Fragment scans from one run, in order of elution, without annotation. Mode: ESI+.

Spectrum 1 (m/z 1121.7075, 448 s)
| m/z | rel. int. |
|---|---|
| 120.0800 | 78 |
| 129.1023 | 41 |
| 136.0757 | 63 |
| 183.1485 | 58 |
| 204.1333 | 59 |
| 242.1483 | 30 |
| 244.0928 | 42 |
| 284.1959 | 28 |
| 286.1196 | 31 |
| 314.1150 | 54 |
| 315.1274 | 69 |
| 326.1702 | 100 |
| 428.2122 | 28 |
| 429.1795 | 27 |
| 454.2287 | 44 |
| 631.3384 | 32 |
| 741.3259 | 31 |
| 794.4024 | 77 |
| 795.4049 | 46 |
| 907.4839 | 73 |
| 1020.5685 | 42 |
| 1091.6118 | 50 |

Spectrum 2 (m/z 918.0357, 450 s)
| m/z | rel. int. |
|---|---|
| 120.0806 | 94 |
| 129.1016 | 76 |
| 136.0750 | 92 |
| 157.1326 | 28 |
| 171.1125 | 31 |
| 183.1499 | 56 |
| 185.1269 | 27 |
| 204.1342 | 63 |
| 211.1437 | 27 |
| 242.1475 | 40 |
| 244.0925 | 100 |
| 284.1965 | 28 |
| 313.1866 | 27 |
| 315.1280 | 65 |
| 326.1696 | 46 |
| 327.1730 | 35 |
| 357.1776 | 26 |
| 428.2128 | 25 |
| 525.2646 | 27 |
| 794.3999 | 60 |
| 795.4050 | 33 |
| 907.4822 | 27 |

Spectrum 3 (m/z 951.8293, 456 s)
| m/z | rel. int. |
|---|---|
| 103.0531 | 50 |
| 110.0691 | 27 |
| 120.0806 | 100 |
| 129.1021 | 80 |
| 130.0635 | 30 |
| 136.0739 | 44 |
| 171.1132 | 22 |
| 172.0598 | 25 |
| 185.1257 | 26 |
| 201.1198 | 20 |
| 203.0706 | 21 |
| 213.0843 | 26 |
| 215.1356 | 30 |
| 243.1304 | 23 |
| 273.1373 | 20 |
| 274.1270 | 20 |
| 302.1055 | 20 |
| 313.1870 | 20 |
| 364.1470 | 20 |
| 388.1018 | 20 |
| 474.2446 | 24 |
| 877.3768 | 20 |

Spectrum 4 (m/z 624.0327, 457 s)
| m/z | rel. int. |
|---|---|
| 331.9527 | 3 |
| 393.9692 | 4 |
| 413.9751 | 2 |
| 415.9719 | 2 |
| 455.9864 | 3 |
| 475.9926 | 3 |
| 477.9886 | 5 |
| 540.0047 | 13 |
| 558.0165 | 4 |
| 622.0294 | 100 |
| 624.0325 | 2 |

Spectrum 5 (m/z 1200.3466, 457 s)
| m/z | rel. int. |
|---|---|
| 110.0682 | 25 |
| 120.0800 | 54 |
| 129.1020 | 78 |
| 132.0789 | 26 |
| 136.0751 | 100 |
| 137.0791 | 28 |
| 138.0548 | 18 |
| 159.0901 | 89 |
| 160.0920 | 27 |
| 186.0894 | 20 |
| 187.1436 | 19 |
| 191.0831 | 19 |
| 193.1227 | 23 |
| 200.1338 | 18 |
| 213.0898 | 19 |
| 226.1144 | 24 |
| 240.1270 | 21 |
| 280.1296 | 18 |
| 383.1456 | 21 |
| 403.1260 | 27 |
| 553.2875 | 19 |
| 631.8190 | 21 |

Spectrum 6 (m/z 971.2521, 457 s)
| m/z | rel. int. |
|---|---|
| 120.0793 | 24 |
| 129.1018 | 100 |
| 136.0769 | 34 |
| 143.1175 | 27 |
| 159.0948 | 18 |
| 169.0952 | 17 |
| 187.1092 | 17 |
| 200.1016 | 40 |
| 213.0861 | 21 |
| 230.1133 | 28 |
| 240.1329 | 25 |
| 258.1106 | 17 |
| 271.1408 | 23 |
| 297.1548 | 17 |
| 340.1604 | 20 |
| 399.1978 | 20 |
| 620.3401 | 17 |
| 652.3315 | 20 |
| 652.6682 | 22 |
| 675.6799 | 19 |
| 734.3943 | 19 |
| 738.3730 | 26 |

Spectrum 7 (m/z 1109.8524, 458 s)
| m/z | rel. int. |
|---|---|
| 110.0699 | 77 |
| 120.0800 | 46 |
| 129.1020 | 82 |
| 136.0755 | 100 |
| 159.0895 | 73 |
| 160.0942 | 32 |
| 173.0898 | 33 |
| 183.1479 | 54 |
| 187.0716 | 32 |
| 189.1034 | 37 |
| 200.1036 | 51 |
| 213.0873 | 33 |
| 226.0791 | 31 |
| 240.0984 | 29 |
| 249.1600 | 32 |
| 258.1048 | 44 |
| 271.1378 | 42 |
| 318.1525 | 33 |
| 343.1571 | 51 |
| 392.1808 | 30 |
| 553.2997 | 38 |
| 740.3775 | 36 |

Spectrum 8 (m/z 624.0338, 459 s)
| m/z | rel. int. |
|---|---|
| 393.9700 | 3 |
| 455.9867 | 2 |
| 475.9932 | 3 |
| 477.9879 | 5 |
| 540.0046 | 12 |
| 558.0164 | 4 |
| 622.0297 | 100 |
| 624.0321 | 2 |

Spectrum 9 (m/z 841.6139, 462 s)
| m/z | rel. int. |
|---|---|
| 103.0533 | 25 |
| 110.0709 | 28 |
| 120.0803 | 85 |
| 129.1020 | 84 |
| 136.0735 | 100 |
| 156.0452 | 33 |
| 159.0883 | 39 |
| 169.1041 | 24 |
| 171.1132 | 33 |
| 183.1521 | 26 |
| 187.1083 | 33 |
| 201.0892 | 25 |
| 201.1198 | 33 |
| 216.1354 | 25 |
| 221.1329 | 24 |
| 244.0932 | 25 |
| 270.1091 | 23 |
| 315.1277 | 38 |
| 326.1689 | 27 |
| 388.2509 | 30 |
| 612.3704 | 27 |
| 670.3610 | 27 |

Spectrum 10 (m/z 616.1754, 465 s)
| m/z | rel. int. |
|---|---|
| 120.0810 | 3 |
| 228.1046 | 3 |
| 274.9372 | 3 |
| 352.9495 | 3 |
| 357.1669 | 3 |
| 374.9720 | 3 |
| 394.0187 | 3 |
| 400.1980 | 3 |
| 439.1870 | 3 |
| 452.2971 | 3 |
| 539.9982 | 4 |
| 543.0688 | 3 |
| 555.1772 | 4 |
| 557.1628 | 27 |
| 557.2684 | 5 |
| 558.0128 | 3 |
| 558.1621 | 15 |
| 559.1555 | 4 |
| 567.2294 | 3 |
| 613.3121 | 3 |
| 614.1859 | 6 |
| 616.1753 | 100 |

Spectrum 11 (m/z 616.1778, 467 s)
| m/z | rel. int. |
|---|---|
| 120.0816 | 4 |
| 169.9656 | 3 |
| 186.0246 | 4 |
| 294.1728 | 4 |
| 326.1447 | 3 |
| 334.9117 | 3 |
| 417.9247 | 4 |
| 438.1940 | 4 |
| 445.1833 | 4 |
| 473.7616 | 4 |
| 494.3722 | 3 |
| 498.1487 | 6 |
| 524.2637 | 4 |
| 540.0071 | 10 |
| 555.1643 | 6 |
| 556.1747 | 4 |
| 556.9965 | 3 |
| 557.1624 | 61 |
| 558.1641 | 18 |
| 591.3535 | 4 |
| 614.1762 | 9 |
| 616.1774 | 100 |

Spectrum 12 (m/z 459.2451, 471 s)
| m/z | rel. int. |
|---|---|
| 114.0381 | 10 |
| 119.0854 | 17 |
| 120.1224 | 10 |
| 129.0535 | 14 |
| 133.0676 | 9 |
| 135.0820 | 19 |
| 136.0814 | 12 |
| 145.0140 | 17 |
| 198.1913 | 14 |
| 216.9796 | 11 |
| 245.1049 | 10 |
| 247.9075 | 10 |
| 266.7428 | 14 |
| 281.3118 | 13 |
| 298.9326 | 13 |
| 319.2071 | 16 |
| 324.3259 | 20 |
| 345.9563 | 10 |
| 355.9658 | 10 |
| 362.9716 | 10 |
| 379.3109 | 11 |
| 459.2443 | 100 |

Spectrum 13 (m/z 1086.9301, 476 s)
| m/z | rel. int. |
|---|---|
| 101.0705 | 46 |
| 120.0818 | 47 |
| 129.0999 | 58 |
| 130.1017 | 26 |
| 136.0746 | 55 |
| 147.0732 | 47 |
| 159.0916 | 27 |
| 201.1216 | 33 |
| 213.1614 | 26 |
| 215.1411 | 37 |
| 219.1510 | 24 |
| 240.1357 | 25 |
| 244.0949 | 25 |
| 248.1218 | 56 |
| 270.1392 | 41 |
| 416.2109 | 100 |
| 470.2082 | 24 |
| 584.2894 | 32 |
| 645.3561 | 29 |
| 702.3275 | 34 |
| 703.3454 | 25 |
| 815.4214 | 28 |

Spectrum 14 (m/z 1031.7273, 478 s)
| m/z | rel. int. |
|---|---|
| 104.0519 | 29 |
| 120.0799 | 92 |
| 129.1012 | 38 |
| 145.0950 | 23 |
| 189.0697 | 25 |
| 189.0843 | 22 |
| 213.0861 | 37 |
| 219.1461 | 38 |
| 240.1300 | 23 |
| 242.1503 | 23 |
| 243.1337 | 45 |
| 255.0962 | 94 |
| 260.1058 | 24 |
| 273.1064 | 100 |
| 302.1513 | 31 |
| 326.1676 | 29 |
| 386.1905 | 66 |
| 515.2361 | 25 |
| 598.2705 | 29 |
| 669.3030 | 38 |
| 883.9589 | 24 |
| 919.9868 | 40 |

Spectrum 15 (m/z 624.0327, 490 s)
| m/z | rel. int. |
|---|---|
| 393.9693 | 3 |
| 413.9765 | 2 |
| 415.9718 | 3 |
| 455.9864 | 2 |
| 475.9922 | 2 |
| 477.9875 | 5 |
| 540.0057 | 11 |
| 558.0150 | 4 |
| 622.0292 | 100 |
| 624.0327 | 2 |

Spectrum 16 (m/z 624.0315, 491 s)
| m/z | rel. int. |
|---|---|
| 331.9525 | 2 |
| 393.9686 | 3 |
| 455.9858 | 3 |
| 475.9930 | 3 |
| 477.9876 | 5 |
| 540.0048 | 13 |
| 558.0157 | 4 |
| 622.0289 | 100 |
| 624.0324 | 2 |

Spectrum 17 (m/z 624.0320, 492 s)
| m/z | rel. int. |
|---|---|
| 393.9688 | 3 |
| 413.9765 | 2 |
| 455.9868 | 3 |
| 475.9925 | 3 |
| 477.9874 | 5 |
| 540.0049 | 11 |
| 558.0159 | 5 |
| 622.0291 | 100 |
| 624.0304 | 2 |

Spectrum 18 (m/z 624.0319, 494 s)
| m/z | rel. int. |
|---|---|
| 393.9701 | 4 |
| 413.9755 | 3 |
| 415.9725 | 2 |
| 455.9860 | 4 |
| 475.9926 | 3 |
| 477.9890 | 5 |
| 540.0054 | 12 |
| 558.0156 | 4 |
| 622.0292 | 100 |
| 624.0328 | 3 |

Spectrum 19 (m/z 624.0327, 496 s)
| m/z | rel. int. |
|---|---|
| 331.9528 | 3 |
| 393.9703 | 3 |
| 415.9708 | 2 |
| 455.9854 | 3 |
| 475.9925 | 3 |
| 477.9886 | 6 |
| 540.0049 | 13 |
| 558.0156 | 4 |
| 622.0291 | 100 |
| 624.0315 | 2 |

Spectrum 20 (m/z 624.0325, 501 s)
| m/z | rel. int. |
|---|---|
| 393.9688 | 3 |
| 413.9746 | 2 |
| 415.9698 | 2 |
| 455.9858 | 3 |
| 475.9920 | 3 |
| 477.9876 | 6 |
| 540.0049 | 14 |
| 558.0156 | 5 |
| 622.0287 | 100 |
| 624.0316 | 3 |

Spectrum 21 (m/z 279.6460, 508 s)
| m/z | rel. int. |
|---|---|
| 104.1063 | 66 |
| 105.1053 | 13 |
| 112.9903 | 58 |
| 118.9219 | 42 |
| 124.9991 | 84 |
| 131.0040 | 14 |
| 132.0047 | 18 |
| 135.9236 | 13 |
| 136.9307 | 49 |
| 139.0304 | 24 |
| 149.0198 | 18 |
| 154.9420 | 25 |
| 162.9458 | 62 |
| 180.9569 | 51 |
| 184.0731 | 100 |
| 192.9570 | 20 |
| 198.9681 | 32 |
| 210.9682 | 25 |
| 226.0108 | 13 |
| 228.9767 | 14 |
| 239.0955 | 16 |
| 244.0210 | 16 |

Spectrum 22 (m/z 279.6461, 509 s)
| m/z | rel. int. |
|---|---|
| 104.1073 | 24 |
| 112.9899 | 27 |
| 118.9191 | 30 |
| 124.9994 | 27 |
| 130.9988 | 9 |
| 135.9250 | 9 |
| 136.9305 | 38 |
| 139.0300 | 14 |
| 149.0218 | 23 |
| 154.9427 | 12 |
| 162.9478 | 45 |
| 166.0629 | 22 |
| 180.9570 | 14 |
| 184.0726 | 100 |
| 192.9573 | 19 |
| 198.9666 | 12 |
| 199.9775 | 10 |
| 210.9668 | 10 |
| 214.9697 | 14 |
| 226.0177 | 12 |
| 233.1283 | 12 |
| 240.0967 | 30 |

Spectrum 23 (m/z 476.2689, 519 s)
| m/z | rel. int. |
|---|---|
| 109.1011 | 13 |
| 116.0367 | 10 |
| 119.0364 | 11 |
| 120.9648 | 17 |
| 135.1147 | 11 |
| 164.0027 | 11 |
| 195.0012 | 48 |
| 202.1233 | 11 |
| 209.1063 | 13 |
| 313.2681 | 100 |
| 314.2693 | 14 |
| 335.2446 | 11 |
| 336.2681 | 11 |
| 337.0851 | 15 |
| 337.2687 | 22 |
| 353.2642 | 14 |
| 415.2220 | 13 |
| 416.2178 | 13 |
| 433.2276 | 71 |
| 434.2276 | 26 |
| 455.1713 | 10 |
| 476.2672 | 11 |

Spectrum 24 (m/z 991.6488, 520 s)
| m/z | rel. int. |
|---|---|
| 104.1045 | 11 |
| 184.0693 | 20 |
| 478.3174 | 4 |
| 496.3291 | 100 |
| 497.3315 | 21 |
| 498.3335 | 3 |
| 991.6485 | 12 |

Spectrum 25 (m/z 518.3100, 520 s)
| m/z | rel. int. |
|---|---|
| 104.1045 | 37 |
| 146.9783 | 21 |
| 184.0683 | 11 |
| 313.2663 | 22 |
| 314.2688 | 4 |
| 415.2103 | 3 |
| 459.2375 | 100 |
| 460.2404 | 20 |
| 461.2414 | 4 |
| 478.3145 | 2 |
| 518.3090 | 13 |

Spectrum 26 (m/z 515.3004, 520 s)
| m/z | rel. int. |
|---|---|
| 104.1044 | 31 |
| 146.9781 | 19 |
| 162.9422 | 3 |
| 184.0681 | 4 |
| 240.0939 | 3 |
| 313.2655 | 23 |
| 314.2688 | 3 |
| 334.9521 | 2 |
| 415.2136 | 3 |
| 449.1883 | 3 |
| 459.2372 | 100 |
| 460.2400 | 8 |
| 478.3169 | 8 |
| 479.3211 | 3 |
| 515.3013 | 2 |

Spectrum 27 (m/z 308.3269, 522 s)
| m/z | rel. int. |
|---|---|
| 104.1047 | 26 |
| 109.1022 | 11 |
| 112.9899 | 30 |
| 130.9990 | 17 |
| 135.9240 | 12 |
| 136.9303 | 39 |
| 158.0393 | 16 |
| 162.9448 | 40 |
| 166.0619 | 11 |
| 180.9524 | 10 |
| 184.0707 | 100 |
| 185.0741 | 11 |
| 192.9518 | 13 |
| 198.9679 | 18 |
| 210.9626 | 13 |
| 221.1164 | 10 |
| 228.9734 | 13 |
| 258.0377 | 22 |
| 272.0152 | 11 |
| 277.1502 | 12 |
| 295.1930 | 14 |
| 296.0549 | 13 |

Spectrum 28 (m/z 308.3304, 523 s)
| m/z | rel. int. |
|---|---|
| 104.1064 | 32 |
| 112.9918 | 29 |
| 131.0010 | 28 |
| 136.9311 | 36 |
| 154.9409 | 22 |
| 158.0389 | 22 |
| 162.9475 | 54 |
| 180.9580 | 27 |
| 184.0721 | 100 |
| 185.0758 | 20 |
| 190.9657 | 22 |
| 192.9565 | 18 |
| 198.9676 | 17 |
| 210.9678 | 39 |
| 228.9783 | 26 |
| 236.9734 | 23 |
| 236.9978 | 16 |
| 240.0974 | 32 |
| 254.9930 | 24 |
| 258.0168 | 22 |
| 275.0064 | 20 |
| 295.1936 | 27 |

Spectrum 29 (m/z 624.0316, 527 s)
| m/z | rel. int. |
|---|---|
| 393.9693 | 3 |
| 415.9708 | 3 |
| 455.9869 | 3 |
| 475.9920 | 3 |
| 477.9876 | 5 |
| 540.0049 | 12 |
| 541.0092 | 2 |
| 558.0146 | 4 |
| 622.0287 | 100 |
| 624.0329 | 2 |

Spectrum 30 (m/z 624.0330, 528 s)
| m/z | rel. int. |
|---|---|
| 393.9693 | 3 |
| 413.9752 | 2 |
| 415.9693 | 2 |
| 455.9848 | 3 |
| 475.9922 | 3 |
| 477.9875 | 5 |
| 540.0041 | 15 |
| 558.0154 | 4 |
| 622.0288 | 100 |

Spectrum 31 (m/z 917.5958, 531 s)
| m/z | rel. int. |
|---|---|
| 120.0817 | 5 |
| 129.1020 | 5 |
| 184.0713 | 6 |
| 198.0513 | 6 |
| 216.0613 | 8 |
| 266.2819 | 16 |
| 267.2871 | 9 |
| 284.2943 | 9 |
| 308.2959 | 9 |
| 339.2879 | 100 |
| 340.2938 | 27 |
| 364.2649 | 5 |
| 419.2567 | 12 |
| 420.2838 | 10 |
| 438.2975 | 62 |
| 439.2996 | 14 |
| 462.2935 | 23 |
| 463.3004 | 10 |
| 480.3080 | 70 |
| 481.3091 | 16 |
| 482.2657 | 6 |
| 482.3542 | 6 |

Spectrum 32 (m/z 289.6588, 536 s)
| m/z | rel. int. |
|---|---|
| 102.0889 | 17 |
| 124.9987 | 16 |
| 140.9841 | 17 |
| 162.9459 | 20 |
| 166.0611 | 17 |
| 181.0218 | 18 |
| 184.0737 | 100 |
| 188.9203 | 17 |
| 196.9277 | 48 |
| 198.1154 | 38 |
| 199.9400 | 21 |
| 201.9339 | 24 |
| 214.9373 | 41 |
| 223.9974 | 28 |
| 236.9987 | 16 |
| 237.9911 | 49 |
| 240.0034 | 16 |
| 240.1020 | 74 |
| 252.9538 | 19 |
| 256.0004 | 42 |
| 258.0154 | 16 |
| 272.9893 | 16 |

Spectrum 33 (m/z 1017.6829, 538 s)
| m/z | rel. int. |
|---|---|
| 104.1068 | 58 |
| 120.0797 | 12 |
| 126.0543 | 11 |
| 129.1013 | 17 |
| 136.0791 | 12 |
| 138.0525 | 12 |
| 184.0737 | 58 |
| 185.0787 | 13 |
| 478.3320 | 10 |
| 485.2625 | 11 |
| 496.3380 | 87 |
| 497.3398 | 32 |
| 498.3445 | 17 |
| 504.3434 | 18 |
| 521.3339 | 12 |
| 522.3533 | 100 |
| 523.3557 | 30 |
| 544.3349 | 45 |
| 545.3501 | 8 |
| 546.3378 | 9 |
| 599.4351 | 10 |
| 1017.6862 | 17 |

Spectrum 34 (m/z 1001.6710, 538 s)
| m/z | rel. int. |
|---|---|
| 104.1076 | 30 |
| 159.0910 | 6 |
| 184.0740 | 33 |
| 212.0992 | 5 |
| 251.1543 | 5 |
| 312.0192 | 4 |
| 334.0593 | 6 |
| 339.2857 | 5 |
| 480.3442 | 36 |
| 481.3405 | 9 |
| 485.2610 | 7 |
| 496.3448 | 7 |
| 504.3478 | 8 |
| 518.3253 | 5 |
| 522.3542 | 100 |
| 522.4406 | 5 |
| 523.3610 | 21 |
| 524.3484 | 13 |
| 544.3341 | 18 |
| 545.3408 | 6 |
| 726.7358 | 5 |
| 804.0082 | 6 |

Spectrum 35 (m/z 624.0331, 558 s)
| m/z | rel. int. |
|---|---|
| 393.9695 | 3 |
| 413.9751 | 2 |
| 415.9721 | 2 |
| 455.9862 | 3 |
| 475.9926 | 4 |
| 477.9880 | 6 |
| 540.0046 | 12 |
| 558.0151 | 4 |
| 622.0288 | 100 |
| 624.0320 | 2 |

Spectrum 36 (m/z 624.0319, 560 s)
| m/z | rel. int. |
|---|---|
| 393.9682 | 2 |
| 455.9850 | 2 |
| 475.9917 | 2 |
| 477.9884 | 4 |
| 540.0052 | 11 |
| 558.0144 | 4 |
| 622.0289 | 100 |
| 624.0322 | 2 |

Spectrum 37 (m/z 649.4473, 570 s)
| m/z | rel. int. |
|---|---|
| 121.0719 | 7 |
| 140.0848 | 8 |
| 184.0708 | 7 |
| 187.1068 | 7 |
| 209.0508 | 7 |
| 240.2464 | 6 |
| 245.1235 | 6 |
| 256.0765 | 6 |
| 302.9440 | 7 |
| 315.0635 | 7 |
| 371.1583 | 9 |
| 373.1369 | 6 |
| 375.2478 | 6 |
| 389.1724 | 6 |
| 400.0904 | 6 |
| 424.7892 | 6 |
| 451.1055 | 6 |
| 465.2381 | 7 |
| 591.3113 | 7 |
| 622.0411 | 7 |
| 647.2712 | 8 |
| 649.4465 | 100 |

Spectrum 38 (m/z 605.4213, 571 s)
| m/z | rel. int. |
|---|---|
| 136.0611 | 4 |
| 182.0005 | 4 |
| 184.0737 | 7 |
| 238.8773 | 4 |
| 240.9679 | 4 |
| 253.9877 | 6 |
| 258.0173 | 4 |
| 260.9054 | 4 |
| 268.0070 | 6 |
| 269.2255 | 4 |
| 273.0944 | 4 |
| 279.9830 | 4 |
| 322.0098 | 4 |
| 325.2747 | 4 |
| 328.9993 | 5 |
| 342.3057 | 5 |
| 387.0538 | 4 |
| 395.1003 | 4 |
| 469.5121 | 4 |
| 501.1100 | 4 |
| 547.2083 | 4 |
| 605.4216 | 100 |

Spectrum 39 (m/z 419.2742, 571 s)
| m/z | rel. int. |
|---|---|
| 107.0831 | 13 |
| 109.1058 | 7 |
| 115.0124 | 7 |
| 121.9856 | 6 |
| 130.9868 | 6 |
| 134.0622 | 6 |
| 139.0328 | 7 |
| 149.0219 | 7 |
| 155.0669 | 7 |
| 158.0030 | 7 |
| 177.0150 | 6 |
| 177.1074 | 6 |
| 207.0240 | 7 |
| 213.9421 | 7 |
| 232.0179 | 7 |
| 280.0130 | 7 |
| 297.0601 | 6 |
| 315.2223 | 7 |
| 361.2014 | 6 |
| 407.1869 | 7 |
| 412.2364 | 6 |
| 419.2767 | 100 |

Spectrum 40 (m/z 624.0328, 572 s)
| m/z | rel. int. |
|---|---|
| 393.9700 | 3 |
| 455.9852 | 3 |
| 475.9916 | 3 |
| 477.9879 | 5 |
| 540.0043 | 14 |
| 558.0154 | 4 |
| 622.0287 | 100 |
| 624.0326 | 2 |

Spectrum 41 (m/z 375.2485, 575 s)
| m/z | rel. int. |
|---|---|
| 131.9760 | 9 |
| 147.0026 | 9 |
| 147.1159 | 11 |
| 150.9182 | 9 |
| 154.9322 | 13 |
| 154.9866 | 10 |
| 165.1199 | 11 |
| 180.1654 | 10 |
| 208.9676 | 9 |
| 229.9574 | 9 |
| 245.0674 | 11 |
| 248.0982 | 9 |
| 249.1055 | 10 |
| 253.1367 | 9 |
| 274.1399 | 11 |
| 313.1929 | 9 |
| 338.1623 | 10 |
| 339.2174 | 9 |
| 348.9312 | 12 |
| 349.8378 | 10 |
| 353.2036 | 10 |
| 375.2480 | 100 |

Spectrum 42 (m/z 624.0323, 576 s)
| m/z | rel. int. |
|---|---|
| 393.9703 | 3 |
| 413.9760 | 2 |
| 455.9862 | 3 |
| 475.9923 | 3 |
| 477.9872 | 6 |
| 540.0053 | 12 |
| 541.0073 | 2 |
| 558.0149 | 4 |
| 622.0289 | 100 |
| 624.0311 | 3 |

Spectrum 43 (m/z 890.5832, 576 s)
| m/z | rel. int. |
|---|---|
| 120.0795 | 4 |
| 155.0095 | 4 |
| 167.0797 | 4 |
| 198.0514 | 4 |
| 202.1226 | 5 |
| 294.3141 | 36 |
| 295.3141 | 8 |
| 312.3244 | 13 |
| 313.3300 | 7 |
| 322.9557 | 4 |
| 423.2883 | 4 |
| 437.7840 | 3 |
| 438.2041 | 3 |
| 448.3170 | 13 |
| 462.2197 | 4 |
| 466.3275 | 100 |
| 467.3289 | 16 |
| 468.3354 | 3 |
| 469.2239 | 11 |
| 486.2178 | 4 |
| 668.8367 | 3 |
| 887.4757 | 5 |

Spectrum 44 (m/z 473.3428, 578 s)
| m/z | rel. int. |
|---|---|
| 95.0853 | 5 |
| 113.9638 | 3 |
| 133.9748 | 3 |
| 134.9787 | 7 |
| 150.9475 | 5 |
| 169.0272 | 4 |
| 187.0551 | 4 |
| 187.9355 | 3 |
| 195.0638 | 5 |
| 198.9418 | 3 |
| 253.0699 | 3 |
| 269.1412 | 5 |
| 279.0658 | 4 |
| 301.1424 | 6 |
| 313.2737 | 5 |
| 317.1876 | 3 |
| 339.2880 | 7 |
| 367.1188 | 4 |
| 377.2578 | 4 |
| 417.3047 | 4 |
| 471.2416 | 4 |
| 473.3422 | 100 |

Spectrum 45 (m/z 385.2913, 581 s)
| m/z | rel. int. |
|---|---|
| 117.0722 | 7 |
| 130.0534 | 9 |
| 166.9255 | 7 |
| 167.0488 | 8 |
| 176.9811 | 8 |
| 206.9753 | 8 |
| 217.9232 | 7 |
| 244.0540 | 7 |
| 246.2108 | 8 |
| 246.8880 | 8 |
| 247.1005 | 8 |
| 248.9380 | 7 |
| 263.1060 | 9 |
| 323.2601 | 7 |
| 324.3223 | 7 |
| 324.3539 | 7 |
| 324.8588 | 7 |
| 346.2592 | 7 |
| 359.2621 | 7 |
| 383.1854 | 11 |
| 383.3203 | 8 |
| 385.2902 | 100 |

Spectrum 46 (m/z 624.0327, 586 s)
| m/z | rel. int. |
|---|---|
| 331.9530 | 2 |
| 393.9698 | 2 |
| 413.9760 | 2 |
| 455.9860 | 3 |
| 475.9912 | 3 |
| 477.9885 | 6 |
| 540.0044 | 11 |
| 558.0138 | 5 |
| 622.0287 | 100 |
| 624.0302 | 3 |

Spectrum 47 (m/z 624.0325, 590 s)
| m/z | rel. int. |
|---|---|
| 393.9691 | 4 |
| 413.9755 | 2 |
| 455.9877 | 3 |
| 475.9927 | 3 |
| 477.9872 | 5 |
| 540.0051 | 13 |
| 558.0140 | 5 |
| 622.0285 | 100 |
| 624.0306 | 2 |

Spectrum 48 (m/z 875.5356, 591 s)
| m/z | rel. int. |
|---|---|
| 101.0630 | 6 |
| 135.1207 | 6 |
| 136.0772 | 6 |
| 169.0249 | 100 |
| 169.0621 | 6 |
| 170.0223 | 9 |
| 183.0800 | 8 |
| 187.0371 | 20 |
| 195.0749 | 6 |
| 226.1070 | 6 |
| 230.0841 | 6 |
| 261.1237 | 6 |
| 313.2725 | 48 |
| 314.2741 | 14 |
| 339.2885 | 63 |
| 407.2498 | 24 |
| 408.2598 | 10 |
| 427.2133 | 7 |
| 433.2664 | 19 |
| 473.2596 | 13 |
| 698.6857 | 6 |
| 705.3005 | 6 |

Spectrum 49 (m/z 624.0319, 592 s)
| m/z | rel. int. |
|---|---|
| 331.9521 | 2 |
| 393.9702 | 4 |
| 413.9737 | 3 |
| 455.9873 | 3 |
| 475.9919 | 3 |
| 477.9889 | 5 |
| 540.0049 | 13 |
| 558.0143 | 4 |
| 622.0287 | 100 |
| 624.0328 | 2 |

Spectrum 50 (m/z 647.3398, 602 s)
| m/z | rel. int. |
|---|---|
| 125.0053 | 5 |
| 155.8292 | 5 |
| 184.0730 | 100 |
| 185.0788 | 5 |
| 220.8647 | 5 |
| 232.9120 | 5 |
| 294.8909 | 7 |
| 306.1029 | 5 |
| 321.2363 | 5 |
| 341.9306 | 6 |
| 346.8959 | 5 |
| 360.9295 | 5 |
| 367.2103 | 5 |
| 390.9744 | 6 |
| 455.2524 | 5 |
| 475.2094 | 9 |
| 527.3935 | 11 |
| 538.8615 | 5 |
| 568.8068 | 6 |
| 627.3870 | 5 |
| 645.0149 | 8 |
| 647.3377 | 60 |

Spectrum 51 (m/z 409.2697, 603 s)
| m/z | rel. int. |
|---|---|
| 82.0948 | 3 |
| 90.0314 | 3 |
| 96.8828 | 3 |
| 102.0908 | 3 |
| 109.1043 | 3 |
| 112.9995 | 100 |
| 131.0110 | 3 |
| 132.0765 | 4 |
| 137.0013 | 5 |
| 139.0138 | 12 |
| 143.0054 | 3 |
| 155.0139 | 4 |
| 155.9806 | 3 |
| 169.0255 | 71 |
| 170.0285 | 9 |
| 186.9763 | 3 |
| 202.1157 | 3 |
| 247.8917 | 3 |
| 303.1504 | 3 |
| 323.2308 | 3 |
| 341.2252 | 3 |
| 378.1886 | 4 |

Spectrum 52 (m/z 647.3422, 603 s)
| m/z | rel. int. |
|---|---|
| 68.8916 | 8 |
| 124.9986 | 19 |
| 130.0467 | 7 |
| 184.0721 | 98 |
| 229.1446 | 6 |
| 241.1346 | 7 |
| 277.2193 | 7 |
| 304.2578 | 9 |
| 346.9958 | 6 |
| 364.9366 | 6 |
| 365.2284 | 7 |
| 410.9379 | 7 |
| 454.3495 | 6 |
| 485.3636 | 6 |
| 501.2119 | 6 |
| 507.1888 | 10 |
| 527.3871 | 6 |
| 532.8336 | 8 |
| 576.9662 | 7 |
| 589.1719 | 6 |
| 643.9884 | 6 |
| 647.3364 | 100 |

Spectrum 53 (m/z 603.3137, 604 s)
| m/z | rel. int. |
|---|---|
| 153.1239 | 11 |
| 155.0461 | 12 |
| 186.9926 | 11 |
| 268.9699 | 12 |
| 270.8751 | 12 |
| 280.9117 | 11 |
| 286.8530 | 11 |
| 301.1336 | 18 |
| 301.1740 | 11 |
| 323.2237 | 11 |
| 328.8859 | 13 |
| 341.3047 | 20 |
| 350.3623 | 11 |
| 378.8772 | 11 |
| 394.1407 | 10 |
| 427.4769 | 10 |
| 474.9016 | 11 |
| 483.3598 | 16 |
| 517.1031 | 12 |
| 525.2349 | 11 |
| 546.0743 | 12 |
| 603.3096 | 100 |

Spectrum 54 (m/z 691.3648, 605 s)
| m/z | rel. int. |
|---|---|
| 141.1053 | 14 |
| 184.0727 | 18 |
| 240.1601 | 11 |
| 274.1795 | 10 |
| 279.8234 | 12 |
| 282.7772 | 11 |
| 286.1633 | 11 |
| 294.1505 | 11 |
| 382.9098 | 12 |
| 399.0732 | 12 |
| 410.8975 | 11 |
| 420.2253 | 11 |
| 427.1605 | 11 |
| 483.4691 | 12 |
| 486.0118 | 11 |
| 495.2358 | 11 |
| 527.2641 | 13 |
| 571.4118 | 15 |
| 622.0436 | 20 |
| 623.0428 | 11 |
| 664.5050 | 10 |
| 691.3669 | 100 |

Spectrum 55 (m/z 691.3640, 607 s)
| m/z | rel. int. |
|---|---|
| 150.9401 | 10 |
| 157.1346 | 11 |
| 181.0951 | 8 |
| 184.0692 | 19 |
| 184.9810 | 8 |
| 201.1250 | 10 |
| 249.1607 | 9 |
| 305.9149 | 9 |
| 342.1656 | 8 |
| 351.8781 | 9 |
| 390.1453 | 8 |
| 402.3677 | 9 |
| 403.8843 | 8 |
| 411.8569 | 8 |
| 469.2351 | 9 |
| 497.9864 | 9 |
| 509.2543 | 9 |
| 631.3910 | 8 |
| 635.5384 | 12 |
| 669.4895 | 8 |
| 689.3904 | 8 |
| 691.3636 | 100 |

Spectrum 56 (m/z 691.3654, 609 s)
| m/z | rel. int. |
|---|---|
| 150.9476 | 17 |
| 169.0330 | 14 |
| 184.0707 | 33 |
| 192.1102 | 14 |
| 197.0902 | 11 |
| 199.1017 | 11 |
| 211.9812 | 11 |
| 240.1695 | 10 |
| 315.8403 | 11 |
| 356.2095 | 11 |
| 359.7787 | 12 |
| 373.1979 | 12 |
| 404.0884 | 12 |
| 442.1746 | 12 |
| 457.2225 | 13 |
| 457.3501 | 12 |
| 457.7072 | 11 |
| 490.2940 | 12 |
| 505.1878 | 12 |
| 540.0087 | 15 |
| 622.0292 | 19 |
| 691.3638 | 100 |

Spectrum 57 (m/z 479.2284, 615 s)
| m/z | rel. int. |
|---|---|
| 112.9983 | 8 |
| 121.1025 | 6 |
| 124.9364 | 6 |
| 135.9817 | 5 |
| 157.0002 | 8 |
| 166.0305 | 6 |
| 167.0361 | 5 |
| 167.1466 | 6 |
| 169.0250 | 12 |
| 172.9814 | 7 |
| 189.0056 | 5 |
| 189.0450 | 8 |
| 191.9504 | 6 |
| 217.0820 | 6 |
| 219.1546 | 7 |
| 291.2682 | 5 |
| 339.2620 | 7 |
| 341.3048 | 10 |
| 354.0369 | 6 |
| 388.1105 | 6 |
| 447.2210 | 8 |
| 479.2268 | 100 |

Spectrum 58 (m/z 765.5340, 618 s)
| m/z | rel. int. |
|---|---|
| 120.9232 | 12 |
| 129.0992 | 15 |
| 136.0790 | 17 |
| 187.1122 | 14 |
| 192.1349 | 13 |
| 197.1264 | 13 |
| 213.0156 | 12 |
| 331.7198 | 11 |
| 333.1151 | 11 |
| 339.1830 | 11 |
| 341.3060 | 12 |
| 363.0928 | 11 |
| 375.8692 | 11 |
| 421.1876 | 11 |
| 433.2115 | 11 |
| 436.1804 | 12 |
| 488.7898 | 13 |
| 546.3066 | 11 |
| 558.1666 | 18 |
| 577.5058 | 15 |
| 730.7438 | 12 |
| 765.5344 | 100 |

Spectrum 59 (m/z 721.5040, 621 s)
| m/z | rel. int. |
|---|---|
| 187.0987 | 9 |
| 199.9975 | 10 |
| 207.9805 | 9 |
| 212.9432 | 13 |
| 213.0883 | 11 |
| 224.9687 | 10 |
| 237.1448 | 10 |
| 240.9433 | 9 |
| 244.9494 | 9 |
| 252.1822 | 9 |
| 268.1634 | 12 |
| 271.2057 | 10 |
| 288.9820 | 11 |
| 384.7852 | 9 |
| 435.2384 | 10 |
| 489.2106 | 10 |
| 491.2498 | 16 |
| 492.1991 | 11 |
| 492.2185 | 12 |
| 571.2178 | 12 |
| 590.9829 | 9 |
| 721.5051 | 100 |

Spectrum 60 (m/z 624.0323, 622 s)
| m/z | rel. int. |
|---|---|
| 393.9695 | 3 |
| 413.9757 | 3 |
| 455.9868 | 2 |
| 475.9926 | 3 |
| 477.9879 | 5 |
| 540.0051 | 12 |
| 558.0145 | 4 |
| 622.0289 | 100 |
| 624.0316 | 3 |

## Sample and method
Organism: Homo sapiens
Instrument: maXis
Sample: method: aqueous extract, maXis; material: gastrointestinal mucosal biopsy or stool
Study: Human dataset
Tags: Human, Gastrointestinal tract
Accession: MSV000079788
